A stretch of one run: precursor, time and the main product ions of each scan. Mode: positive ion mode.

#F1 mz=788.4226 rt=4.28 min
# very strong
788.421
# medium
86.049 120.041 183.120 211.118 476.265 717.385 785.394 785.450 786.304 786.431
# weak
80.983 136.040 137.024 195.061 217.105 228.146 229.127 245.165 247.120 282.163 293.174 310.203 320.152 334.225 343.144 354.227 368.200 392.245 397.249 403.225 477.272 496.256 513.295 618.312 718.388

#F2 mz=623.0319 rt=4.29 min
# very strong
540.003 623.032
# strong
477.986 558.013
# medium
195.060 281.131 289.928 331.939 351.946 353.942 393.959 413.967 415.965 455.983 475.985 541.004 620.403 621.301
# weak
125.952 394.225 457.977 478.989 570.327 621.245

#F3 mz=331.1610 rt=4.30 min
# very strong
181.104
# strong
127.000 152.061
# medium
80.984 85.016 95.003 105.023 120.041 128.006 135.007 137.031 147.040 149.024 151.047 153.070 166.074 172.090 173.067 174.027 174.061 175.060 182.108 183.051 193.075 195.066 204.069 216.073 224.082 227.042 256.075 284.144 285.172 312.136 312.256 329.120 329.167

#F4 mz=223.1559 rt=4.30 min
# very strong
111.013 153.068
# strong
181.103 223.157
# medium
79.008 80.983 83.015 93.027 110.009 112.014 117.020 118.975 122.058 123.030 125.029 134.022 136.058 137.032 138.044 145.044 147.055 148.988 154.072 160.042 160.969 163.092 167.086 179.054 180.044 180.098 181.053 182.056 195.062 207.065 208.075 221.082

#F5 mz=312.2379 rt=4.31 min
# very strong
209.092
# strong
153.022 166.127 179.114 283.183 310.131
# medium
80.985 81.022 83.003 93.023 95.002 95.039 104.989 105.026 109.060 111.003 119.045 124.072 133.063 147.083 151.082 191.079 197.068 200.078 201.069 202.061 210.091 216.074 230.060 237.089 239.075 253.092 255.103 270.093 275.181 310.092

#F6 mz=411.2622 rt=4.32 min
# very strong
411.264
# strong
95.997 249.138 409.170
# medium
95.005 120.040 137.021 151.041 152.038 173.030 178.053 188.080 189.063 189.110 195.123 202.067 215.102 221.143 223.097 240.113 243.073 255.086 256.110 280.083 281.123 283.082 300.078 311.104 329.107 350.135 351.170 366.159 366.230 369.199 382.200 409.106

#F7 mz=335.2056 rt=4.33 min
# very strong
335.206
# strong
333.160
# medium
80.984 105.026 111.035 112.069 135.055 137.022 143.047 161.026 174.063 186.063 187.052 195.066 196.052 215.069 219.090 224.064 233.102 234.104 235.061 236.078 239.093 251.097 253.091 255.071 265.074 266.096 268.087 287.120 293.089 294.090 307.113 316.124 320.102 333.113

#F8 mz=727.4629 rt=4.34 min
# very strong
394.224 412.236 483.277
# strong
313.160 413.239 484.280
# medium
72.030 157.100 185.100 245.164 295.149 314.163 384.239 395.227 596.365
# weak
86.049 171.081 296.152 366.227

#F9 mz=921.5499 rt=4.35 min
# very strong
921.549
# strong
267.187
# medium
211.191 320.145 483.277
# weak
86.048 136.037 185.100 223.192 229.134 268.194 309.165 354.217 355.227 380.282 394.226 408.238 412.236 467.317 468.316 484.282 491.282 493.367 494.368 509.292 590.354 596.367 606.459 608.366 612.336 679.408 774.477 775.481 918.487 919.421 919.516

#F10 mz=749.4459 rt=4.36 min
# very strong
749.446
# medium
636.360 637.362
# weak
437.265 523.274 590.351 591.353 592.334 618.344 619.354 638.366 705.420 731.434

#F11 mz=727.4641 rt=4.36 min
# very strong
313.160 394.224 412.236 483.277
# strong
295.148 413.240 484.280
# medium
72.029 157.100 185.101 245.165 314.164 384.239 395.228 596.365
# weak
171.084 296.149 366.228 485.283

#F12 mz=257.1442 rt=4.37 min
# very strong
105.027 153.068 257.146
# strong
98.930 108.996 124.023 137.034
# medium
79.007 91.008 96.994 103.011 106.028 109.032 116.946 123.016 133.039 134.961 138.043 146.026 146.061 147.049 154.070 159.058 163.037 172.047 174.063 187.062 190.016 195.055 198.058 199.063 213.052 226.059 227.071 228.100 255.098

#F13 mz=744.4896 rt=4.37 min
# very strong
394.225 412.236 483.277 636.359
# strong
313.160 413.239 484.279
# medium
72.030 86.049 157.100 185.099 195.057 245.163 295.148 314.161 366.224 384.238 395.226 485.284 523.267 590.356 596.365 597.364 618.353 637.366 705.421 731.439
# weak
171.080 235.121 272.141 461.305 592.330 741.404 742.379

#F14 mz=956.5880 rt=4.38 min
# very strong
956.587
# strong
953.564
# medium
120.043 297.163 320.145 377.176 409.223 410.257 523.346 636.436 646.382 647.385 952.562 954.475 954.564
# weak
86.049 136.038 155.051 195.062 225.104 228.146 245.165 269.165 298.165 338.196 352.245 393.243 411.259 412.245 440.308 465.340 505.331 522.313 524.347 635.416 637.430

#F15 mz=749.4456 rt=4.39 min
# very strong
749.446
# medium
636.359 637.363
# weak
86.049 136.038 235.120 338.195 338.252 339.256 398.233 399.239 437.267 505.262 523.268 524.271 538.313 590.350 591.349 592.336 618.344 638.362 705.418 706.414 731.439 745.469 746.378 746.470 747.348 747.383 747.463

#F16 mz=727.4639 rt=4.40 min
# very strong
394.224 412.235 483.275
# strong
295.148 313.160 413.238 484.280
# medium
72.030 86.049 157.099 185.099 245.163 314.163 338.253 366.223 384.237 388.212 395.229 398.230 416.212 596.368
# weak
136.038 225.137 414.241 487.254

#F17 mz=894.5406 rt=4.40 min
# very strong
894.539
# medium
747.468
# weak
86.049 120.042 211.118 277.176 320.145 321.147 327.216 328.219 329.216 354.224 398.230 433.235 440.306 441.312 465.267 467.318 483.283 535.307 553.393 555.397 564.336 575.342 576.345 577.354 578.344 635.379 748.466 749.463 891.445 891.498 892.344 892.455 892.521

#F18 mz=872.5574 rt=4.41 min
# very strong
320.146 327.213 440.305
# strong
441.306 553.395
# medium
86.049 155.047 214.119 227.154 321.150 328.218 433.235 554.396

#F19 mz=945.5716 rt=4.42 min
# very strong
945.571
# weak
86.049 120.041 195.060 309.169 320.145 327.214 377.170 398.252 409.240 440.307 492.287 509.288 510.292 590.363 591.358 592.368 680.407 786.473 807.541 832.486 833.485 942.356 943.486

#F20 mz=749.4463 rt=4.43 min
# very strong
749.447
# medium
636.360 637.358 746.451
# weak
86.048 120.041 185.099 229.133 235.122 239.154 297.171 337.164 338.201 412.233 436.239 437.269 478.287 487.247 523.272 524.275 590.355 591.351 592.336 618.353 638.356 705.422 706.428 731.438 745.448 746.286 746.346 747.265 747.308 747.456

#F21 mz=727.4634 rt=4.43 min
# very strong
394.223 412.236 483.276
# strong
313.160 484.279
# medium
72.029 86.049 157.099 185.099 195.058 245.163 295.148 314.161 316.208 325.199 326.200 366.226 384.236 388.213 395.228 413.236 414.233 416.210 438.289 439.288 725.387
# weak
136.038 296.154 396.241

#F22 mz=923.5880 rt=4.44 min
# very strong
309.166 408.240 491.281 509.293 590.354 679.406
# strong
492.285 591.358 608.365 680.407
# medium
196.068 267.187 272.141 281.168 310.170 380.243 385.239 409.244 510.295 516.332 592.359 609.368 792.495 921.547
# weak
168.070 185.101 201.095 282.166 465.267 493.287 681.414 793.491 922.018

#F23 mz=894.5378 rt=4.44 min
# very strong
894.540
# medium
747.466
# weak
86.049 120.042 136.039 195.061 211.119 216.077 227.081 295.149 304.147 311.147 320.143 327.208 328.216 338.247 352.244 440.304 441.311 442.312 465.268 465.335 467.313 477.266 502.292 555.403 564.335 581.303 652.343 748.468 749.478 891.334 891.439 891.501 892.328 892.527

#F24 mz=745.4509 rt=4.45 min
# very strong
745.452
# weak
195.058 313.162 336.240 338.252 412.235 421.233 483.276 534.325 545.367 546.368 573.363 636.358 688.432 689.436

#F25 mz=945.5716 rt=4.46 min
# very strong
945.572
# weak
239.115 309.167 310.168 393.242 409.245 451.285 491.282 492.293 510.297 534.327 590.362 591.357 609.362 633.399 679.404 680.402 681.411 786.479 832.483 833.499 943.456

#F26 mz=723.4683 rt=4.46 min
# very strong
325.198 438.290
# strong
86.049 173.061
# medium
286.158 297.201 326.201 412.235 439.293 551.378
# weak
338.254 410.292 483.276

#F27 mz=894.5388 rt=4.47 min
# very strong
894.540
# medium
747.472
# weak
86.048 136.036 195.057 216.080 239.155 320.146 327.212 328.217 338.257 352.247 394.223 412.236 440.303 441.310 442.309 465.340 483.275 484.286 572.305 575.368 576.342 578.434 584.341 596.366 748.467 891.452 891.514 892.367 892.529

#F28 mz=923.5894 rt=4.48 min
# very strong
309.165 408.240 491.282 509.294 590.354 679.405
# strong
492.284 591.356 608.367 680.407
# medium
196.069 201.097 272.142 281.168 282.170 310.168 371.218 380.246 385.233 409.242 493.291 510.296 592.360 609.369 681.411 792.494 793.495
# weak
168.069 185.099 245.163 415.285 465.265 516.334

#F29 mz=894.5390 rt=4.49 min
# very strong
894.540
# medium
747.467
# weak
86.050 239.152 320.145 321.150 327.214 328.217 352.247 440.307 441.306 442.313 465.339 466.341 483.276 578.421 748.468 749.468 892.523

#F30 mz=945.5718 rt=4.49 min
# very strong
945.573
# weak
86.048 288.153 309.166 310.170 320.144 393.237 408.240 440.310 491.283 492.289 509.301 591.353 633.397 680.410 681.400 832.482 833.491 834.489 942.474 943.476 943.560

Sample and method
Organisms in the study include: Paenibacillus peoriae KCTC 3763, Pseudomonas fluorescens
Instrument: impact HD
Extract: 50% methanol in water
Material: ground coffee culture extract
Time: day 0
Title: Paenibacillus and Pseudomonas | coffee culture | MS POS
